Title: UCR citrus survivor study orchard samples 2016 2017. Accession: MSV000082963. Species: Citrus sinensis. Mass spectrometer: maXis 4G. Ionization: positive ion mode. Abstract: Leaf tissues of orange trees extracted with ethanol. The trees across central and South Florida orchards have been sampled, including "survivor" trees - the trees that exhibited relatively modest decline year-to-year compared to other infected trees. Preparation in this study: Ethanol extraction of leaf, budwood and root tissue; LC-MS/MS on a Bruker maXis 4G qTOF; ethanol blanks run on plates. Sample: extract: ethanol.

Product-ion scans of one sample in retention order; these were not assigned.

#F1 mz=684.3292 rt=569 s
# peak_mz | abundance
684.334 | 100
493.047 | 7
569.211 | 5
546.197 | 5
624.308 | 5
268.155 | 5
542.961 | 4
408.870 | 4
541.228 | 4
581.569 | 4
314.835 | 4
598.626 | 4
463.042 | 4
362.375 | 3
385.997 | 3
521.942 | 3
622.293 | 3
642.311 | 3

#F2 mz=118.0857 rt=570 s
# peak_mz | abundance
118.088 | 100
115.528 | 11
106.519 | 10
112.955 | 6

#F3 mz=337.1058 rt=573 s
# peak_mz | abundance
337.102 | 100
315.116 | 22
217.099 | 15
333.394 | 14
327.879 | 14
190.995 | 13
282.899 | 13
335.269 | 13
303.958 | 13
335.300 | 12
189.005 | 11
203.051 | 11
181.013 | 10
162.899 | 9
202.010 | 9
232.074 | 8
142.996 | 7
304.005 | 7

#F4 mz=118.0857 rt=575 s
# peak_mz | abundance
118.086 | 100
94.944 | 4

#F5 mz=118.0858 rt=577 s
# peak_mz | abundance
118.086 | 100
94.941 | 4

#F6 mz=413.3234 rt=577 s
# peak_mz | abundance
413.326 | 100
369.869 | 11
366.048 | 11
334.211 | 9
332.999 | 8
332.868 | 7
286.784 | 7
282.892 | 6
404.346 | 6
325.861 | 6
378.365 | 6
336.188 | 6
277.897 | 6
365.867 | 6
377.878 | 6
388.880 | 6
303.871 | 5
403.750 | 5

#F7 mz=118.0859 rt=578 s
# peak_mz | abundance
118.086 | 100
94.942 | 6

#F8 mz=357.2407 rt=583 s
# peak_mz | abundance
305.903 | 100
271.924 | 93
288.901 | 84
295.874 | 73
307.902 | 73
315.888 | 68
353.379 | 64
156.873 | 61
270.896 | 57
312.871 | 57
256.959 | 55
333.908 | 55
341.156 | 52
163.077 | 48
191.054 | 45
260.915 | 45
322.706 | 45
135.044 | 43

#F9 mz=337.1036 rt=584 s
# peak_mz | abundance
337.106 | 100
335.263 | 36
81.067 | 27
317.249 | 27
271.244 | 20
205.964 | 19
231.217 | 17
318.258 | 16
158.011 | 14
217.105 | 14
299.236 | 14
311.916 | 13
205.054 | 12
145.073 | 12
171.118 | 12
312.723 | 12
163.115 | 11
293.050 | 11

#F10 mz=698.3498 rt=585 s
# peak_mz | abundance
698.355 | 100
542.239 | 10
386.345 | 5
463.187 | 5
529.211 | 5
640.733 | 5
510.725 | 4
479.397 | 4
503.475 | 3
661.512 | 3
567.232 | 3
625.448 | 3
357.109 | 3
477.210 | 3
651.645 | 3
486.796 | 3
500.116 | 3
540.231 | 3

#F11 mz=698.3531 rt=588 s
# peak_mz | abundance
698.353 | 100
520.263 | 5
581.247 | 5
600.722 | 5
580.001 | 4
606.419 | 4
651.981 | 4
512.250 | 4
530.249 | 4
608.717 | 4
642.289 | 4
294.876 | 4
381.216 | 4
592.409 | 4
626.294 | 4
528.215 | 4
611.576 | 4
695.350 | 4

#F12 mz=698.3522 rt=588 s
# peak_mz | abundance
698.348 | 100
540.207 | 13
581.250 | 9
351.903 | 9
475.820 | 7
624.266 | 7
678.850 | 7
657.287 | 6
465.746 | 6
581.293 | 6
625.189 | 6
582.275 | 6
679.453 | 6
542.269 | 6
638.385 | 6
107.088 | 5
541.238 | 5
655.219 | 5

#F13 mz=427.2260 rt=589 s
# peak_mz | abundance
427.225 | 100
379.862 | 16
396.825 | 15
371.349 | 14
371.234 | 13
205.163 | 13
377.032 | 13
289.892 | 12
265.789 | 12
351.325 | 12
339.268 | 11
241.199 | 11
316.922 | 10
203.062 | 10
237.033 | 9
425.202 | 9
332.856 | 9
386.338 | 9

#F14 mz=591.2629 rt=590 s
# peak_mz | abundance
591.262 | 100
487.246 | 18
531.238 | 11
459.222 | 9
460.219 | 9
430.213 | 7
473.237 | 7
532.240 | 7
486.243 | 6
549.862 | 6
488.254 | 5
515.228 | 5
446.186 | 5
481.832 | 4
589.251 | 4
256.164 | 4
460.824 | 4
310.326 | 4

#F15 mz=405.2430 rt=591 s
# peak_mz | abundance
255.101 | 100
405.242 | 88
189.052 | 83
269.116 | 53
163.146 | 38
403.187 | 30
203.069 | 22
295.132 | 22
297.145 | 18
281.117 | 17
257.118 | 16
243.096 | 16
215.069 | 15
267.100 | 14
81.073 | 12
177.055 | 12
312.165 | 11
270.120 | 10

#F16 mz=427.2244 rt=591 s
# peak_mz | abundance
427.228 | 100
346.665 | 13
359.874 | 12
406.202 | 11
180.041 | 11
321.872 | 11
391.181 | 10
251.909 | 10
170.001 | 10
115.018 | 9
247.080 | 9
330.847 | 9
337.261 | 9
324.902 | 9
327.218 | 9
382.852 | 9
396.864 | 9
259.088 | 9

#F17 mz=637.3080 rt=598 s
# peak_mz | abundance
637.303 | 100
581.242 | 74
337.025 | 22
393.087 | 15
525.176 | 15
582.240 | 14
147.115 | 8
526.190 | 8
338.024 | 6
581.186 | 5
469.110 | 5
239.045 | 4
148.120 | 4
394.090 | 4
230.087 | 4
181.023 | 4
163.127 | 3
340.154 | 3

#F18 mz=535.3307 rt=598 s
# peak_mz | abundance
252.174 | 100
196.112 | 44
181.088 | 21
237.144 | 14
253.176 | 14
373.393 | 13
447.284 | 11
417.162 | 11
180.076 | 10
424.200 | 9
335.806 | 9
219.935 | 8
354.928 | 8
182.092 | 8
222.125 | 7
266.156 | 7
319.088 | 7
234.129 | 7

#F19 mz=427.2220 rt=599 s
# peak_mz | abundance
427.226 | 100
368.137 | 23
147.106 | 13
388.870 | 13
382.090 | 12
321.075 | 12
160.045 | 11
174.900 | 11
256.876 | 11
406.833 | 11
156.893 | 10
262.821 | 10
283.890 | 10
371.769 | 10
173.020 | 10
269.919 | 10
409.869 | 10
373.180 | 9

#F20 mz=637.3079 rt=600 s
# peak_mz | abundance
637.307 | 100
581.250 | 40
337.023 | 21
582.254 | 7
393.092 | 5
525.183 | 5
163.018 | 5
147.120 | 4
239.036 | 3
582.220 | 3
581.172 | 3
526.189 | 3
573.553 | 3
241.217 | 3
151.084 | 2
458.368 | 2
620.191 | 2
356.240 | 2

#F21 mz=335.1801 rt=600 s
# peak_mz | abundance
335.180 | 100
261.072 | 25
241.217 | 19
221.035 | 15
243.049 | 11
311.372 | 11
308.891 | 10
331.219 | 10
288.874 | 9
242.215 | 9
139.145 | 8
280.906 | 8
314.390 | 8
89.059 | 7
186.019 | 7
205.054 | 7
245.111 | 7
318.885 | 7

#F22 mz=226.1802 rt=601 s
# peak_mz | abundance
226.182 | 100
163.968 | 26
209.152 | 21
81.071 | 19
161.973 | 17
173.130 | 17
147.115 | 16
214.942 | 16
179.978 | 13
181.015 | 13
208.160 | 13
210.158 | 12
142.975 | 12
210.920 | 12
202.891 | 11
84.082 | 11
212.147 | 11
119.978 | 10

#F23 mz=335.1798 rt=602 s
# peak_mz | abundance
335.181 | 100
261.066 | 33
241.216 | 32
183.173 | 17
203.016 | 15
262.071 | 12
292.783 | 12
95.086 | 11
116.987 | 10
135.009 | 10
302.158 | 10
306.664 | 9
308.902 | 9
310.854 | 9
185.008 | 9
327.114 | 9
242.214 | 8
279.074 | 8

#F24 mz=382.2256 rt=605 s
# peak_mz | abundance
331.215 | 100
332.218 | 18
313.207 | 13
283.286 | 12
313.142 | 11
333.262 | 11
349.230 | 11
301.216 | 10
359.211 | 10
377.217 | 10
172.038 | 8
359.239 | 8
314.157 | 7
333.218 | 7
380.411 | 7
345.017 | 7
286.062 | 7
358.857 | 7

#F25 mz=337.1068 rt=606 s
# peak_mz | abundance
337.107 | 100
335.222 | 20
331.210 | 19
335.188 | 17
313.205 | 15
305.743 | 14
317.901 | 12
261.070 | 10
332.230 | 9
108.022 | 8
295.161 | 8
298.915 | 7
320.654 | 7
285.233 | 7
306.150 | 7
231.026 | 7
333.370 | 6
120.999 | 6

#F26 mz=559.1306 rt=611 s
# peak_mz | abundance
559.132 | 100
225.062 | 4
506.774 | 3
91.063 | 3
505.052 | 3
229.020 | 3
372.107 | 3
361.036 | 2
215.154 | 2
398.845 | 2
431.038 | 2
475.771 | 2
322.880 | 2
410.803 | 2
538.550 | 2
373.101 | 2
479.788 | 2
507.503 | 2

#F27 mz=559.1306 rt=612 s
# peak_mz | abundance
559.131 | 100
373.097 | 5
374.103 | 2
225.058 | 2
301.054 | 2
96.921 | 1
375.100 | 1
95.084 | 1
357.070 | 1
300.063 | 1
436.151 | 1
530.781 | 1
556.717 | 1
213.177 | 1
206.238 | 1
256.147 | 1
372.079 | 1
550.724 | 1

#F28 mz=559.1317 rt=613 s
# peak_mz | abundance
559.131 | 100
225.055 | 3
373.104 | 2
372.103 | 2
300.068 | 2
530.524 | 1
299.073 | 1
302.060 | 1
358.067 | 1
318.904 | 1
534.628 | 1
373.992 | 1
432.707 | 1
509.013 | 1
372.275 | 1
412.077 | 1
540.207 | 1
374.100 | 1

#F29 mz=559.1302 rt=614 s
# peak_mz | abundance
559.129 | 100
515.198 | 14
373.107 | 13
375.072 | 12
516.197 | 12
411.846 | 12
372.121 | 11
387.951 | 10
498.883 | 10
183.049 | 10
194.093 | 10
269.998 | 9
399.322 | 9
483.491 | 9
555.474 | 9
357.099 | 9
547.339 | 8
118.075 | 8

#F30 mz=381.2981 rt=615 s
# peak_mz | abundance
381.294 | 100
334.832 | 14
378.786 | 12
350.288 | 11
112.029 | 10
291.871 | 10
257.148 | 9
350.121 | 9
364.281 | 9
113.023 | 8
378.736 | 8
300.977 | 7
153.123 | 7
179.037 | 7
243.060 | 7
338.315 | 7
350.213 | 7
379.238 | 7

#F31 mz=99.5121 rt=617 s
# peak_mz | abundance
88.005 | 100
97.010 | 96
88.024 | 56
79.020 | 49
97.027 | 44
97.100 | 34
89.004 | 33

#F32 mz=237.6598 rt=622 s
# peak_mz | abundance
226.151 | 100
217.145 | 79
149.012 | 49
167.023 | 42
208.142 | 41
131.001 | 25
213.924 | 22
211.181 | 16
83.089 | 14
227.156 | 14
224.964 | 13
177.025 | 12
217.798 | 12
233.942 | 12
126.133 | 11
90.974 | 10
95.075 | 10
179.173 | 10

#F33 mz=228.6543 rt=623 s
# peak_mz | abundance
175.033 | 100
159.045 | 60
214.058 | 52
215.131 | 42
217.151 | 42
201.053 | 39
176.050 | 30
200.995 | 30
145.962 | 29
175.005 | 29
209.061 | 29
118.999 | 28
131.048 | 28
129.976 | 25
149.002 | 25
163.966 | 25
200.051 | 25
90.972 | 24

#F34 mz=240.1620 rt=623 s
# peak_mz | abundance
217.146 | 100
226.147 | 78
149.011 | 50
167.022 | 32
131.002 | 28
208.141 | 11
111.113 | 7
85.102 | 7
95.082 | 6
208.215 | 6
109.103 | 6
98.975 | 6
220.959 | 6
229.154 | 6
217.084 | 5
119.000 | 5
97.100 | 5
130.969 | 5

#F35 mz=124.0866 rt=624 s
# peak_mz | abundance
124.087 | 100
84.962 | 14

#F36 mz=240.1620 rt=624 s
# peak_mz | abundance
217.147 | 100
226.150 | 89
131.001 | 79
149.012 | 62
167.022 | 47
218.147 | 14
81.066 | 13
159.037 | 12
208.140 | 12
217.195 | 10
85.100 | 9
133.082 | 8
219.143 | 8
150.005 | 8
228.146 | 8
112.030 | 7
153.128 | 7
209.967 | 7

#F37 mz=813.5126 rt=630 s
# peak_mz | abundance
813.514 | 100
519.295 | 5
520.294 | 5
201.041 | 4
612.473 | 3
538.307 | 3
149.131 | 3
811.325 | 3
226.959 | 3
373.111 | 3
605.323 | 3
245.130 | 3
660.403 | 3
664.086 | 3
229.217 | 3
333.252 | 3
508.674 | 3
550.499 | 3

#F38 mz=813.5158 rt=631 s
# peak_mz | abundance
813.517 | 100
535.286 | 17
519.285 | 16
241.222 | 12
494.114 | 11
427.317 | 9
173.136 | 7
411.355 | 7
339.294 | 6
534.015 | 6
582.826 | 6
701.005 | 6
357.143 | 6
83.019 | 6
536.284 | 6
539.025 | 6
591.685 | 6
229.033 | 6

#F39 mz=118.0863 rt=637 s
# peak_mz | abundance
118.086 | 100
94.943 | 4

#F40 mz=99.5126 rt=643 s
# peak_mz | abundance
88.004 | 100
97.007 | 38
97.028 | 32
89.002 | 27

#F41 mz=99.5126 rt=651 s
# peak_mz | abundance
99.512 | 100
97.010 | 72
97.509 | 10
82.605 | 9
89.503 | 9
88.020 | 9
84.944 | 7

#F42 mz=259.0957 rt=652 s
# peak_mz | abundance
259.098 | 100
229.051 | 21
189.056 | 19
205.045 | 17
110.098 | 11
197.189 | 9
213.058 | 9
217.053 | 8
227.908 | 8
231.100 | 7
257.133 | 7
253.846 | 6
161.058 | 6
212.884 | 6
141.077 | 6
218.870 | 6
232.107 | 6
201.043 | 5

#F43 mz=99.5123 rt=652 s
# peak_mz | abundance
97.009 | 100
88.004 | 90
97.067 | 29
97.027 | 26
98.007 | 25
91.009 | 23

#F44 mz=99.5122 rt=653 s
# peak_mz | abundance
88.004 | 100
97.009 | 93
97.029 | 68
89.000 | 48
98.008 | 41

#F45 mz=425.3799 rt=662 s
# peak_mz | abundance
425.381 | 100
407.364 | 54
395.231 | 32
377.222 | 31
189.004 | 25
95.083 | 25
177.166 | 24
205.194 | 24
397.227 | 24
423.367 | 21
173.010 | 21
203.018 | 19
109.103 | 19
175.149 | 17
221.190 | 17
271.244 | 17
217.198 | 17
344.197 | 16

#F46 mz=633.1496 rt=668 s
# peak_mz | abundance
633.151 | 100
372.098 | 6
373.096 | 5
225.061 | 3
371.106 | 2
374.097 | 2
287.005 | 2
299.061 | 2
357.072 | 2
338.324 | 2
228.020 | 2
362.025 | 2
223.063 | 2
351.212 | 2
267.828 | 2
595.155 | 2
80.946 | 1
250.163 | 1

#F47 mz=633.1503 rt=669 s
# peak_mz | abundance
633.151 | 100
373.101 | 8
372.098 | 5
225.060 | 5
447.125 | 4
299.062 | 3
300.061 | 3
371.104 | 3
357.064 | 3
87.043 | 2
267.006 | 2
355.071 | 2
225.033 | 2
287.003 | 2
107.967 | 2
373.142 | 2
250.159 | 2
295.196 | 2

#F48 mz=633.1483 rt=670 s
# peak_mz | abundance
633.149 | 100
372.097 | 13
224.066 | 8
299.065 | 8
373.105 | 8
383.259 | 8
339.109 | 8
571.764 | 8
250.165 | 7
318.174 | 6
261.170 | 6
349.657 | 6
184.889 | 5
371.115 | 5
179.136 | 5
440.831 | 5
145.101 | 5
377.245 | 5

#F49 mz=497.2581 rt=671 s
# peak_mz | abundance
335.151 | 100
335.257 | 40
332.152 | 21
336.155 | 20
225.039 | 20
337.146 | 19
279.094 | 18
199.000 | 18
497.262 | 14
261.219 | 13
189.014 | 12
479.302 | 12
227.037 | 11
119.084 | 11
191.008 | 11
85.030 | 10
151.109 | 10
127.037 | 10

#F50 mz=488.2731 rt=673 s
# peak_mz | abundance
488.277 | 100
317.176 | 38
335.193 | 33
349.159 | 27
336.188 | 22
335.259 | 17
337.190 | 16
349.675 | 12
325.063 | 11
415.870 | 11
85.031 | 11
124.089 | 11
409.888 | 9
443.071 | 8
110.974 | 7
220.020 | 7
319.196 | 7
134.103 | 7

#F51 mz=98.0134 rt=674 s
# peak_mz | abundance
95.512 | 100
86.507 | 86
98.009 | 60

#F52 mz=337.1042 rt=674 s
# peak_mz | abundance
337.105 | 100
335.256 | 20
319.840 | 13
310.855 | 11
121.102 | 11
290.879 | 11
135.109 | 10
207.948 | 10
109.060 | 9
120.031 | 8
314.871 | 8
245.062 | 7
247.002 | 7
308.852 | 7
170.940 | 7
297.334 | 6
187.093 | 5
256.883 | 5

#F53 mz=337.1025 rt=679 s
# peak_mz | abundance
337.101 | 100
83.085 | 46
95.087 | 45
268.258 | 30
109.108 | 23
278.174 | 23
200.858 | 22
280.108 | 20
202.905 | 20
322.292 | 19
316.712 | 18
310.886 | 16
321.302 | 16
191.033 | 15
293.219 | 14
303.300 | 14
305.882 | 14
334.879 | 13

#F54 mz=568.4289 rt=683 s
# peak_mz | abundance
568.432 | 100
476.365 | 25
197.131 | 16
119.088 | 15
173.131 | 15
169.102 | 13
282.275 | 12
95.091 | 12
248.160 | 12
477.361 | 12
146.109 | 11
157.098 | 11
229.088 | 11
566.298 | 9
205.158 | 9
338.267 | 9
185.133 | 8
385.795 | 8

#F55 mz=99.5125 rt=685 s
# peak_mz | abundance
97.009 | 100
88.003 | 90
97.030 | 26
88.998 | 25
74.935 | 19

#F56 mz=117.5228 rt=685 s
# peak_mz | abundance
76.052 | 100
105.020 | 100
104.939 | 57

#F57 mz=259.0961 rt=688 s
# peak_mz | abundance
229.051 | 100
244.075 | 76
205.052 | 56
203.034 | 43
217.052 | 40
202.062 | 34
213.058 | 34
228.040 | 34
117.960 | 33
233.907 | 33
252.925 | 33
188.084 | 26
189.056 | 26
245.076 | 25
216.062 | 24
217.089 | 24
234.892 | 24
236.891 | 24

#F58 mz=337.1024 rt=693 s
# peak_mz | abundance
337.101 | 100
321.315 | 13
188.037 | 11
329.780 | 11
330.893 | 10
303.682 | 9
315.025 | 9
217.870 | 8
198.103 | 8
293.186 | 8
293.826 | 8
180.912 | 6
333.078 | 6
215.176 | 6
267.868 | 6
298.918 | 6
311.090 | 5
213.890 | 4

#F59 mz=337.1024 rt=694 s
# peak_mz | abundance
337.103 | 100
329.875 | 11
107.965 | 9
86.060 | 9
309.904 | 9
335.213 | 8
90.977 | 8
151.144 | 8
310.851 | 8
290.854 | 7
251.240 | 7
311.869 | 6
333.989 | 6
123.121 | 5

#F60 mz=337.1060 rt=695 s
# peak_mz | abundance
337.103 | 100
255.159 | 11
97.060 | 10
275.913 | 10
134.066 | 9
296.334 | 8
124.120 | 8
272.852 | 8
331.891 | 8
306.888 | 8
149.132 | 7
274.101 | 7
115.049 | 6
335.307 | 6
321.311 | 4
